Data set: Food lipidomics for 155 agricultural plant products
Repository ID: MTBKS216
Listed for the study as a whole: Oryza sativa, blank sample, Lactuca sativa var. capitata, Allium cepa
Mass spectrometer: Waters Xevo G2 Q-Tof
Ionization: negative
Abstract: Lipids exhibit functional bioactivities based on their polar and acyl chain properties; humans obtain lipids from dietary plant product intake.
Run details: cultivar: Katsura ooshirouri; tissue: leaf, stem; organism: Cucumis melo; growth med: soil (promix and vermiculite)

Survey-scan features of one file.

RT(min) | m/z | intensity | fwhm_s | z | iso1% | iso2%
0.06 | 178.9765 | 3.8e2 | 3 | - | - | -
0.06 | 109.0428 | 6.1e2 | 1 | - | - | -
0.06 | 130.0419 | 2.0e2 | 2 | - | - | -
0.07 | 303.9396 | 4.4e2 | 2 | - | - | -
0.07 | 189.8551 | 4.7e2 | 2 | - | - | -
0.07 | 257.8259 | 3.8e2 | 2 | - | - | -
0.07 | 137.0109 | 2.8e2 | 2 | - | - | -
0.07 | 223.8384 | 2.0e2 | 2 | - | - | -
0.08 | 100.9317 | 3.6e2 | 2 | - | - | -
0.08 | 243.8993 | 2.3e2 | 3 | - | - | -
0.09 | 142.8827 | 3.7e2 | 1 | - | - | -
0.09 | 222.8359 | 2.3e2 | 2 | - | - | -
0.10 | 100.9345 | 4.3e2 | 4 | - | - | -
0.10 | 305.9419 | 2.2e2 | 2 | - | - | -
0.10 | 120.0577 | 2.0e2 | 3 | - | - | -
0.11 | 109.0416 | 5.8e2 | 1 | - | - | -
0.11 | 257.8215 | 5.6e2 | 4 | - | - | -
0.11 | 261.8902 | 3.1e2 | 2 | - | - | -
0.11 | 160.8462 | 2.9e2 | 2 | - | - | -
0.12 | 178.9797 | 4.7e2 | 1 | - | - | -
0.12 | 187.8606 | 3.6e2 | 3 | - | - | -
0.12 | 669.4503 | 3.4e2 | 2 | - | - | -
0.12 | 125.8737 | 3.4e2 | 5 | - | - | -
0.13 | 176.8452 | 6.7e2 | 4 | - | - | -
0.13 | 136.0503 | 3.4e2 | 2 | - | - | -
0.13 | 207.8366 | 2.2e2 | 2 | - | - | -
0.13 | 341.9208 | 3.3e2 | 2 | - | - | -
0.14 | 324.7170 | 1.9e2 | 4 | - | - | -
0.14 | 189.8600 | 2.3e2 | 3 | - | - | -
0.14 | 107.0264 | 2.2e2 | 2 | - | - | -
0.15 | 134.0360 | 2.3e2 | 2 | - | - | -
0.15 | 168.8890 | 1.9e2 | 2 | - | - | -
0.16 | 243.9024 | 4.7e2 | 4 | - | - | -
0.16 | 221.8448 | 6.5e2 | 2 | - | - | -
0.16 | 255.8252 | 5.3e2 | 7 | - | - | -
0.16 | 143.8668 | 2.2e2 | 1 | - | - | -
0.17 | 195.8124 | 6.4e2 | 7 | - | - | -
0.17 | 109.0391 | 6.1e2 | 4 | - | - | -
0.17 | 210.9487 | 4.2e2 | 2 | - | - | -
0.18 | 257.8204 | 5.2e2 | 3 | - | - | -
0.18 | 142.8837 | 2.0e2 | 1 | - | - | -
0.18 | 341.9074 | 2.0e2 | 2 | - | - | -
0.18 | 197.8091 | 7.0e2 | 3 | - | - | -
0.18 | 221.8462 | 5.5e2 | 2 | - | - | -
0.18 | 132.8712 | 2.5e2 | 2 | - | - | -
0.19 | 214.8793 | 2.4e2 | 2 | - | - | -
0.20 | 210.9549 | 4.0e2 | 2 | - | - | -
0.20 | 303.9439 | 2.3e2 | 1 | - | - | -
0.20 | 144.8827 | 2.2e2 | 3 | - | - | -
0.20 | 160.8429 | 4.0e2 | 6 | - | - | -
0.21 | 221.8422 | 6.4e2 | 1 | - | - | -
0.21 | 123.0543 | 2.8e2 | 2 | - | - | -
0.21 | 180.8411 | 7.0e2 | 4 | - | - | -
0.23 | 136.0522 | 2.1e2 | 8 | - | - | -
0.26 | 309.0703 | 6.2e2 | 6 | - | - | -
0.26 | 251.0593 | 3.7e2 | 7 | - | - | -
0.26 | 397.1168 | 2.1e2 | 11 | - | - | -
0.29 | 131.0332 | 2.4e2 | 10 | - | - | -
0.29 | 450.1147 | 2.0e2 | 9 | - | - | -
0.33 | 818.1873 | 4.0e2 | 10 | - | - | -
0.39 | 465.9552 | 3.6e2 | 4 | - | - | -
0.41 | 178.9789 | 4.7e2 | 2 | - | - | -
0.41 | 210.8942 | 2.4e2 | 2 | - | - | -
0.41 | 190.9286 | 6.8e2 | 2 | - | - | -
0.41 | 377.0847 | 2.8e2 | 2 | - | - | -
0.41 | 132.8687 | 7.0e2 | 5 | - | - | -
0.41 | 162.9846 | 2.0e2 | 2 | - | - | -
0.41 | 184.9186 | 1.9e2 | 2 | - | - | -
0.43 | 206.9729 | 6.1e2 | 3 | - | - | -
0.44 | 320.7200 | 2.2e2 | 2 | - | - | -
0.44 | 845.0695 | 3.1e2 | 1 | - | - | -
0.44 | 298.9986 | 2.3e2 | 3 | - | - | -
0.44 | 168.8892 | 2.3e2 | 2 | - | - | -
0.45 | 187.8608 | 3.4e2 | 4 | - | - | -
0.45 | 142.8776 | 2.7e2 | 2 | - | - | -
0.46 | 109.0416 | 6.6e2 | 4 | - | - | -
0.46 | 303.9427 | 5.0e2 | 2 | - | - | -
0.46 | 322.7181 | 3.6e2 | 3 | - | - | -
0.46 | 162.8413 | 2.9e2 | 2 | - | - | -
0.46 | 432.1113 | 3.6e2 | 2 | - | - | -
0.46 | 377.0858 | 2.8e2 | 2 | - | - | -
0.46 | 189.8583 | 2.3e2 | 2 | - | - | -
0.46 | 757.1978 | 3.8e2 | 3 | - | - | -
0.46 | 252.9988 | 2.3e2 | 6 | - | - | -
0.47 | 221.8443 | 6.3e2 | 2 | - | - | -
0.47 | 504.1092 | 2.3e2 | 3 | - | - | -
0.47 | 110.0367 | 2.3e2 | 1 | - | - | -
0.48 | 465.9554 | 3.4e2 | 3 | - | - | -
0.48 | 320.7217 | 2.8e2 | 4 | - | - | -
0.48 | 503.1205 | 6.3e2 | 5 | - | - | -
0.49 | 180.8376 | 6.5e2 | 3 | - | - | -
0.49 | 257.8215 | 3.8e2 | 2 | - | - | -
0.49 | 299.8648 | 3.6e2 | 2 | - | - | -
0.49 | 146.9674 | 2.5e2 | 2 | - | - | -
0.49 | 221.8398 | 5.5e2 | 3 | - | - | -
0.50 | 134.0361 | 2.1e2 | 2 | - | - | -
0.51 | 432.1036 | 3.3e2 | 4 | - | - | -
0.52 | 162.8394 | 3.4e2 | 1 | - | - | -
0.52 | 342.0845 | 2.9e2 | 2 | - | - | -
0.53 | 178.9772 | 3.4e2 | 4 | - | - | -
